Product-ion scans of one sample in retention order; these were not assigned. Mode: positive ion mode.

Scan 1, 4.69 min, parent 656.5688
top: 638.1565 / 639.1127
high: 503.0854
mid: 461.1218 / 640.1574 / 621.1163 / 475.1208 / 641.1166 / 515.0474 / 462.1280 / 504.1048 / 486.1236 / 497.0501 / 336.1337
low: 516.0650 / 544.0747 / 476.1313 / 637.0947 / 532.0527 / 362.0716 / 623.0541 / 620.0842

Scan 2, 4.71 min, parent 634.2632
top: 616.1366
high: 481.1268 / 617.0889
mid: 352.0827 / 482.1508 / 486.0783
low: 504.1477 / 306.0378 / 615.1149 / 615.5464 / 336.1008 / 483.1204 / 487.0391 / 598.9111 / 499.0657 / 434.9643 / 305.0197 / 454.1143 / 596.9647 / 505.9783 / 388.1663 / 489.7796

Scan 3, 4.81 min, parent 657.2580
top: 639.1255
high: 640.0668
mid: 621.0915 / 486.1046 / 504.1089 / 622.1262 / 487.1127
low: 505.0839 / 638.2144 / 623.1256 / 641.0657

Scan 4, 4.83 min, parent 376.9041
top: 360.0584 / 257.0514
high: 256.0384
mid: 361.0372 / 244.0199 / 243.0050 / 258.0020 / 334.0544
low: 341.0143 / 289.0939 / 358.0042 / 359.1500 / 317.1494 / 343.0223 / 244.9626 / 300.0417 / 213.0173 / 332.9826 / 357.1474 / 342.0608 / 251.1788 / 269.1363

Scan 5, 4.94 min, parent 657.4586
top: 639.1074
high: 640.0679
mid: 621.0801 / 622.1028 / 486.0477 / 504.0846 / 503.1240
low: 596.0302 / 641.0801 / 487.0613 / 638.1760 / 623.0451 / 504.9772 / 613.0629 / 620.1205 / 459.0005 / 594.0464 / 594.8608 / 476.1623 / 359.0494

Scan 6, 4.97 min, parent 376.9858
top: 360.0737 / 357.0953 / 257.0964
high: 242.9989 / 260.9764 / 358.0372 / 233.0103 / 359.3023 / 330.8535
mid: 341.0518 / 186.0345 / 263.2116 / 255.9686 / 359.0475 / 206.0530 / 211.1262 / 251.1026 / 258.1065 / 329.9898 / 285.1344 / 256.1028 / 332.0816

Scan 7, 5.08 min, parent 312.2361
top: 177.0122
high: 255.9797 / 293.1011
mid: 294.0368 / 144.9852 / 199.9524 / 218.0220 / 162.0309 / 294.9921 / 292.1340 / 155.0842 / 188.0023 / 156.0156 / 214.1781 / 227.2733 / 151.1467 / 242.0847 / 266.0655 / 212.0828 / 262.0222 / 132.8989 / 209.0746

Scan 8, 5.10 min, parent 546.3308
top: 528.1709
high: 419.1125 / 518.1770
mid: 529.1569 / 510.1871 / 401.1149 / 292.0784 / 274.0674 / 519.2144 / 391.1289 / 511.2198 / 420.1448
low: 527.0636 / 530.1599 / 392.1471 / 402.0400 / 492.1586 / 366.1913 / 493.1704 / 488.1238 / 529.8326 / 410.0516

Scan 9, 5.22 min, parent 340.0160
top: 150.9782
high: 212.0345
mid: 321.0616 / 322.1932 / 323.0739 / 151.9791
low: 182.0847 / 212.9742 / 303.3297 / 194.0214 / 302.1207 / 307.0095 / 183.0028 / 225.1691 / 274.9598 / 296.2003 / 319.9914 / 180.8659 / 295.1125 / 185.1704 / 209.8345 / 325.8112

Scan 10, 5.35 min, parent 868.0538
top: 722.3319 / 866.3999
high: 723.3297 / 850.3699 / 720.3673
mid: 851.3957 / 721.4020 / 412.3024 / 414.3057 / 576.2897 / 413.2706 / 856.5082 / 724.3746
low: 848.2883 / 394.1788 / 850.8854 / 577.2306 / 865.4112 / 704.4353 / 577.4967 / 396.3909 / 850.5393

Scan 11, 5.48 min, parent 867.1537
top: 720.3249 / 722.3452
high: 721.3443 / 850.3913 / 412.2570
mid: 723.3108 / 414.2838 / 413.2422 / 396.3209
low: 720.6273 / 394.3474 / 849.2953 / 381.1770 / 820.5200 / 865.2940 / 415.2150 / 762.5243 / 380.3188 / 576.2908 / 851.3239 / 836.3020 / 864.2324

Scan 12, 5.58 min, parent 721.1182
top: 574.2958 / 576.2679 / 412.3061
high: 414.2911 / 704.3331 / 577.2542 / 575.2415
mid: 413.3236 / 560.2430 / 394.2811 / 561.3057 / 415.2662 / 560.3925 / 380.2901 / 705.3785 / 701.1000
low: 340.2213 / 703.2213 / 398.3434 / 703.9335 / 602.4281 / 397.2227

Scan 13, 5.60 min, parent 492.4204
top: 475.2206 / 474.1259 / 338.0450 / 355.0247
high: 201.0349 / 473.1847 / 476.0601
mid: 437.2199 / 455.1789 / 337.0322 / 310.9998 / 462.1698 / 457.1960 / 339.0975 / 351.0495 / 305.0802 / 456.1201 / 137.0179 / 439.3240 / 361.1906 / 424.7122 / 450.0812

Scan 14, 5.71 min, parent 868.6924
top: 850.4138
high: 851.4159
mid: 722.3444 / 852.3962 / 866.4393 / 723.3759 / 414.2683 / 724.3823
low: 396.3149 / 722.5186 / 378.2843 / 706.3724 / 576.3330 / 704.3241 / 705.4294 / 380.2986 / 720.2943 / 804.0255 / 415.3372 / 398.3199 / 522.1603 / 848.0571

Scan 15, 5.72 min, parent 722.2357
top: 576.2878
high: 704.2664 / 414.2683 / 577.2579
mid: 705.3433 / 578.2020 / 396.2071 / 720.3523 / 378.2176 / 394.2705 / 412.2490 / 398.3267 / 574.2185 / 558.3165 / 560.2837
low: 704.4075 / 415.2904 / 703.1898 / 706.3871 / 577.4827 / 578.3929 / 397.1904

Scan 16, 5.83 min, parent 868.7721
top: 850.4192
high: 851.4092 / 866.3920
mid: 722.3835 / 706.4271 / 852.4410 / 398.3074 / 850.5770 / 723.3697 / 707.4117 / 704.3700
low: 720.3687 / 705.3643 / 414.2993 / 380.2919 / 560.3174 / 396.3263 / 415.2967 / 724.3815 / 721.3120 / 399.3074 / 708.4427

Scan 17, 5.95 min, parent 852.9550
top: 706.3622
high: 707.3536
mid: 398.2790 / 708.3703 / 399.2313
low: 560.3417 / 380.2643 / 561.3022 / 526.1792 / 706.8612

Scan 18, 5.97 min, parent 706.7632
top: 560.3053 / 398.3131
high: 561.3032
mid: 399.2599 / 562.2259 / 400.3024
low: 380.3266 / 366.3682 / 528.2874 / 381.2443

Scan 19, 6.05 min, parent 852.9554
top: 706.3842
high: 707.3309
mid: 398.3093 / 708.3901
low: 399.2805 / 380.3228 / 560.4279 / 381.2616 / 561.3857 / 400.3431 / 367.1955

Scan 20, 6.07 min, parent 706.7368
top: 560.3188
high: 398.3013 / 561.2798
mid: 399.3534 / 380.3149 / 562.2319
low: 562.4395 / 366.2079 / 367.3051 / 381.2736 / 561.8377 / 528.3444

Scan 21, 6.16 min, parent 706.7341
top: 560.3418
high: 398.3217 / 561.3278
mid: 399.2703 / 562.2588 / 380.3053
low: 366.3085 / 381.2921 / 273.3034 / 704.2409

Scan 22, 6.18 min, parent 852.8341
top: 706.3738
high: 707.3441
mid: 398.3057 / 708.3539 / 706.5612
low: 399.2947 / 560.3938 / 380.3304 / 850.4418 / 561.3651 / 366.3002 / 833.4489

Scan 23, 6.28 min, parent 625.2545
top: 488.0697
high: 489.0580
mid: 462.1462 / 364.0495 / 463.1371 / 460.0717
low: 200.9447 / 487.0793 / 272.0922 / 461.1022 / 273.0186 / 490.0170 / 526.8956 / 324.9897 / 562.1219 / 490.7742 / 322.9634 / 616.2094 / 450.1523 / 444.1553 / 606.9845 / 565.9846

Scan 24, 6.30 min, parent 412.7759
top: 396.2913
high: 395.1199 / 394.2068 / 397.2862 / 411.2427 / 398.2157
mid: 260.2232 / 267.1290 / 341.2191 / 234.1697 / 385.1784 / 340.0950 / 195.0775 / 382.2288 / 370.2662 / 126.0999 / 146.9910 / 381.3031 / 178.1467 / 198.8654 / 206.1750 / 348.6791

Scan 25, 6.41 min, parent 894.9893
top: 734.3917 / 748.3978 / 834.4821
high: 398.3054 / 735.3906 / 749.3902 / 706.3790 / 750.3768
mid: 707.3521 / 835.4579 / 380.2744 / 850.3528 / 736.3803 / 399.2968 / 588.3074 / 688.3565 / 708.3726 / 836.5361
low: 366.2915 / 846.5311 / 874.3134 / 602.4289

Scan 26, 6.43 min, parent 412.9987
top: 396.1506 / 394.2996 / 395.1369 / 393.1999 / 397.1848 / 394.0245
high: 376.1575 / 297.1926 / 357.9656 / 260.2041 / 292.1474 / 388.0536 / 384.4372 / 267.1490 / 411.3389 / 249.0469 / 383.2616 / 178.1374 / 351.0655
mid: 205.0400 / 151.0272 / 256.0396

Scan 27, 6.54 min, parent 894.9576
top: 748.3771
high: 749.3542
mid: 750.4009 / 834.4549 / 380.3606
low: 672.4175 / 602.2701 / 586.3004 / 835.3849 / 398.3164 / 587.3495 / 673.3453 / 603.4165 / 706.3793 / 366.2723 / 399.3924 / 748.7722 / 688.3749

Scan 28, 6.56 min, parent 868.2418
top: 706.3686 / 722.3540 / 849.3752
high: 398.3102 / 707.3445 / 723.3104 / 866.4014
mid: 850.4056 / 865.3358 / 413.2957 / 721.3200 / 399.2556 / 720.3813 / 395.2421 / 704.3198 / 708.3929 / 864.4624 / 560.2158 / 396.2980 / 381.2930 / 724.3337 / 836.2925

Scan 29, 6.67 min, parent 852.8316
top: 706.3706
high: 707.3568
mid: 398.3236 / 708.3792 / 399.3033
low: 560.3447 / 381.2732 / 380.2741 / 850.3944 / 833.1954 / 561.4303 / 822.3051 / 764.4528

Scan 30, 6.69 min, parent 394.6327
top: 375.1650 / 173.0111 / 379.2125 / 267.0739 / 377.1344
high: 378.2022 / 171.0475 / 376.1252 / 370.0061 / 364.1533 / 290.8969
mid: 365.1851 / 183.0255 / 230.0844 / 204.0985 / 126.0837 / 348.9973 / 225.0238 / 187.0008 / 209.0557 / 367.1155 / 179.0219

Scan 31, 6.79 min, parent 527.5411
top: 509.2546 / 457.1548
high: 355.1283 / 367.1367 / 510.2335
mid: 457.3034 / 458.1661 / 439.1658 / 459.1757 / 353.1949 / 356.0378 / 319.1490 / 440.1851 / 278.1670
low: 337.0717 / 273.0819 / 492.1781 / 274.1468 / 420.9282 / 441.2159 / 307.1119 / 421.2575

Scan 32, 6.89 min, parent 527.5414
top: 509.2426 / 457.2084
high: 355.1256 / 367.1696
mid: 510.2575 / 439.1564 / 353.1297 / 458.1600 / 508.1455 / 459.1776 / 337.1678 / 511.2335 / 273.0877 / 441.1814 / 356.0975
low: 440.1090 / 368.2334 / 271.0803 / 507.2051 / 491.2238 / 366.1501 / 425.2055

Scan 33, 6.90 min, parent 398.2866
top: 327.2510 / 157.1123 / 253.1252
high: 383.2361 / 396.2440 / 382.2906 / 380.1906 / 159.0712 / 126.1569 / 142.0392 / 368.2125 / 230.0193
mid: 145.0704 / 197.0796 / 171.1082 / 183.0461 / 211.0738 / 150.1346 / 131.1362 / 369.2024 / 173.1347 / 185.0446

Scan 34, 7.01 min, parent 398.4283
top: 380.1617 / 396.2719
high: 327.2335 / 382.2515 / 366.1235 / 161.1360 / 230.0611 / 157.0952
mid: 383.2430 / 381.1444 / 159.0792 / 379.1753 / 143.0449 / 378.1729 / 133.0397 / 368.0905 / 340.2529 / 354.1252 / 364.1222 / 131.1022 / 342.3358 / 147.1143

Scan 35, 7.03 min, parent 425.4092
top: 273.0624 / 407.2136
high: 406.2189 / 408.1721
mid: 409.2221 / 366.2322 / 251.1971 / 274.0037 / 389.1463 / 381.2174 / 396.2228 / 295.1012 / 349.1499 / 378.1878 / 269.2046 / 293.1205 / 299.1005 / 313.1338 / 380.1721 / 337.1724 / 325.1371 / 287.1126

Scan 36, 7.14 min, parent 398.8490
top: 382.1559 / 380.1140 / 366.1918 / 381.1827
high: 364.1042 / 379.1627 / 226.0454 / 284.1011 / 368.1830
mid: 327.1692 / 367.1000 / 362.1864 / 314.0424 / 338.1270 / 242.0663 / 321.0844 / 294.0105 / 230.0783 / 299.9986 / 355.1359 / 351.9800 / 346.1350

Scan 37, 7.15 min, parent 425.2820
top: 407.2224
high: 409.1628 / 273.0453 / 406.2047 / 408.0674
mid: 311.1508 / 283.1078 / 389.1330 / 280.1293 / 381.1824 / 205.0648 / 379.0262 / 251.0731 / 349.1472 / 356.0572 / 275.2719 / 233.1068 / 277.1682 / 405.1908 / 295.1938 / 392.1039 / 298.0868

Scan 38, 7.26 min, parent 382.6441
top: 364.1558
mid: 365.1613 / 346.1234 / 200.0375 / 188.0460 / 366.1799 / 336.2113
low: 347.1234 / 254.0085 / 214.0973 / 200.9919 / 266.1224 / 337.1973 / 294.0934 / 338.1353 / 280.1671 / 322.0934 / 189.0566 / 363.2168 / 282.0729

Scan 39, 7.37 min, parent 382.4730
top: 364.1300
mid: 365.1417 / 346.1552 / 200.0187 / 254.0368
low: 188.0236 / 336.1934 / 347.0457 / 266.1200 / 338.1603 / 363.2141 / 294.1108 / 348.0869 / 280.1155 / 320.1349 / 366.0864 / 214.0604 / 189.0509

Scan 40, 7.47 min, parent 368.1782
top: 350.1528
high: 200.0321
mid: 351.1552 / 338.1675 / 280.0789 / 348.1537 / 214.0533 / 201.0422 / 188.0439 / 266.0923
low: 349.0837 / 242.1168 / 228.0701 / 244.0609 / 281.0480 / 339.1140 / 294.0792 / 269.1414 / 255.9907 / 215.0263 / 349.2533 / 268.0447

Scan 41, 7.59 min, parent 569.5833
top: 509.2403
high: 510.2151
mid: 511.2243 / 353.1429
low: 354.1953 / 463.2716 / 355.1318 / 426.1156

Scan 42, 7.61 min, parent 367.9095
top: 350.1572
high: 351.1794 / 348.1421
mid: 280.0591 / 200.0335 / 338.1656 / 349.1674
low: 339.1580 / 336.1456 / 296.0321 / 214.0396 / 201.0017 / 187.9515 / 280.9971 / 308.2571 / 237.9700 / 268.0008 / 148.9939 / 266.0719 / 254.1538 / 249.2095 / 256.0507

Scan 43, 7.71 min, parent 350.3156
top: 200.0210 / 280.0752
mid: 214.0155 / 201.0221 / 281.0801 / 242.0875 / 268.1064 / 228.0014 / 266.0800
low: 188.0516 / 270.0916 / 294.0462 / 254.0444 / 215.0203 / 238.0973 / 252.0360 / 256.0988 / 151.1479 / 239.9846 / 226.0709 / 269.0627 / 267.1143

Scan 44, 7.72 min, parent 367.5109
top: 350.1534
mid: 348.2049 / 280.1068 / 338.1699 / 200.0279 / 351.1984
low: 349.2222 / 336.1572 / 214.0869 / 268.1165 / 266.0594 / 339.1308 / 282.0954 / 281.0320 / 188.0395 / 254.0719

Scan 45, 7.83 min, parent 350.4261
top: 280.0817 / 200.0463
mid: 214.0586 / 281.0845 / 268.0620 / 331.1286 / 254.0427 / 228.0370 / 242.0831
low: 188.0932 / 201.0544 / 266.0486 / 256.1469 / 270.1042 / 228.9758 / 293.9883 / 237.9783 / 215.0844 / 170.0530 / 240.0593 / 281.9974 / 333.2404

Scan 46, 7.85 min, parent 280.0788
top: 180.0430
high: 200.0676 / 163.0547
mid: 176.0219 / 226.1157 / 166.1155 / 206.1153 / 160.0843 / 261.0219 / 107.1427 / 151.1226 / 161.9591 / 207.1157 / 213.9590 / 224.2408 / 135.0530 / 177.1155 / 149.0566 / 133.0844 / 221.0841 / 215.0214 / 237.2086

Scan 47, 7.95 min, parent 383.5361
top: 366.1416
mid: 367.1200 / 200.0243 / 348.1108 / 364.1277
low: 268.0951 / 349.0979 / 242.0461 / 267.1169

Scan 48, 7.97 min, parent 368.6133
top: 200.0133
mid: 352.1310 / 350.1148 / 200.9977 / 349.1353 / 338.1688 / 340.2618 / 280.0686 / 340.0581 / 214.0305 / 351.1029
low: 350.2574 / 339.0990 / 188.0320 / 240.9974 / 284.9837 / 255.0824 / 227.9450 / 281.0880 / 268.0667 / 338.9015 / 254.0378

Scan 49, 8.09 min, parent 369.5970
top: 200.0233 / 350.1488
mid: 352.1289 / 351.1779 / 280.0983 / 338.1441 / 216.0485 / 201.0078 / 213.9809 / 340.2323 / 298.1198
low: 242.0789 / 282.0749 / 230.0220 / 281.1071 / 228.0263 / 188.0220 / 202.0115 / 270.1113 / 284.1295 / 353.0929 / 268.1212

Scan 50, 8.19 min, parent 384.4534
top: 366.1638
mid: 367.1527 / 188.0164 / 348.1742 / 354.2324 / 365.1882 / 340.1495 / 216.0639
low: 200.0677 / 189.0358 / 284.1089 / 322.1533 / 349.2021 / 364.1442 / 230.0506 / 347.2417 / 368.1362 / 244.0446 / 341.1365 / 278.1615

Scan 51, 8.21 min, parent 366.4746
top: 348.1417
mid: 200.0479 / 260.1060 / 296.0380 / 349.1642 / 347.2720 / 216.0179 / 214.0136 / 188.0459 / 320.2280
low: 161.1481 / 268.0419 / 228.0719 / 280.0429 / 336.1554 / 331.1046 / 282.1292 / 284.0814 / 242.0686 / 330.2470 / 179.1660 / 201.0389

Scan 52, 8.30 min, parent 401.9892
top: 382.1463
high: 384.1770 / 383.1406 / 296.1190
mid: 188.0421 / 260.1205 / 366.1805 / 385.1401
low: 189.0174 / 348.1875 / 266.1055 / 354.2213 / 179.1322 / 367.0802 / 297.1581 / 364.2426 / 278.1185 / 201.0828 / 349.1569 / 248.1470 / 197.1467 / 267.1318

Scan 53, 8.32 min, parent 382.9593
top: 364.1092 / 284.0985
high: 216.0237 / 298.0853 / 230.0441
mid: 188.0817 / 365.1380 / 203.9877 / 285.0947 / 179.1461 / 352.0977 / 282.0540 / 348.1335 / 347.1141 / 296.0515 / 366.1169 / 280.0445 / 244.0582 / 231.0406 / 299.0261 / 217.0540
low: 300.0696

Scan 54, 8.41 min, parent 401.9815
top: 382.1512
high: 384.1432 / 383.1405 / 296.1207
mid: 188.0212 / 364.1479 / 266.1165 / 366.1342 / 370.1398 / 297.1512 / 260.1365
low: 230.0128 / 348.0876 / 385.1852 / 354.1127 / 189.0614 / 356.1357 / 352.1783 / 371.1067 / 372.2241 / 267.1335 / 349.1489

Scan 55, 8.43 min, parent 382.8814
top: 364.1505 / 366.1448 / 216.0315
high: 284.0909 / 230.0487 / 188.0818 / 298.0873 / 365.1279
mid: 348.1870 / 179.1171 / 203.9992 / 296.0548 / 352.1148 / 285.0309 / 282.0547 / 347.1586 / 200.0432 / 244.0817 / 258.0684 / 217.0391 / 231.0672 / 363.1009

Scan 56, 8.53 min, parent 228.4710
top: 209.1292
mid: 151.1779 / 207.9595 / 173.1125 / 178.2095 / 191.1273 / 211.8970

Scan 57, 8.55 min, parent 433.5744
top: 397.2603 / 379.2991
high: 361.2744
mid: 380.2682 / 398.2937 / 362.2598 / 415.2188
low: 343.2716 / 235.1305 / 397.8086 / 396.8511 / 231.1328 / 381.2163 / 363.2186 / 399.1235 / 399.6699 / 277.1447 / 325.2285 / 199.0500 / 227.0807 / 221.1148 / 344.2756

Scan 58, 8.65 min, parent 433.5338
top: 415.1117
high: 416.1016 / 397.2993
mid: 379.3064 / 361.3030 / 380.3268 / 398.2807
low: 417.1275 / 362.3200 / 415.6728 / 295.1382 / 413.2401 / 413.9425 / 400.2336 / 343.2922

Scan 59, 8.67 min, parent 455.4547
top: 436.1938 / 437.1726
high: 349.0380 / 350.0705 / 438.1935
mid: 439.2351 / 380.1758 / 394.1920 / 410.1935 / 422.1372 / 348.1596 / 393.1854 / 351.0799 / 418.2152 / 419.1698 / 366.1317 / 269.0535 / 239.0845 / 329.1372
low: 314.1165 / 428.0695 / 337.0284

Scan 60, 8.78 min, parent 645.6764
top: 509.2441
high: 510.2336
mid: 353.1283
low: 511.2314 / 354.1479

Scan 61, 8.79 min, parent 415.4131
top: 382.1234
high: 383.1419
mid: 119.0997 / 295.0658
low: 276.9962 / 133.0845 / 384.1835 / 397.2203 / 396.2219 / 114.9855 / 279.1463 / 127.0340 / 277.1802 / 364.0233 / 365.1821 / 303.9281 / 282.1157 / 117.1097 / 259.0583 / 247.1214 / 296.0644 / 367.1156

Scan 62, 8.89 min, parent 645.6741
top: 509.2471
high: 510.2141
mid: 353.1091 / 511.2340
low: 626.2724 / 627.3311 / 354.1763 / 439.1840

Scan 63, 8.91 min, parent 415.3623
top: 382.1371
high: 396.1717 / 119.0857 / 398.2373 / 397.1875
mid: 295.0349 / 383.1366 / 384.1418 / 370.1498 / 379.2950 / 378.1393 / 364.1132 / 366.1377 / 133.0697 / 272.1128 / 314.0895 / 277.0923
low: 310.1241 / 371.2124 / 271.2004 / 247.1130 / 399.0478

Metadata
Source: Fungi
MS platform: amaZon X
Preparation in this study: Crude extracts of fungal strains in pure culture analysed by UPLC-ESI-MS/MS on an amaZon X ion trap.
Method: UPLC-ESI-MS/MS, amaZon X
Setting: root endosphere isolate
Material: crude extract of pure fungal culture
Data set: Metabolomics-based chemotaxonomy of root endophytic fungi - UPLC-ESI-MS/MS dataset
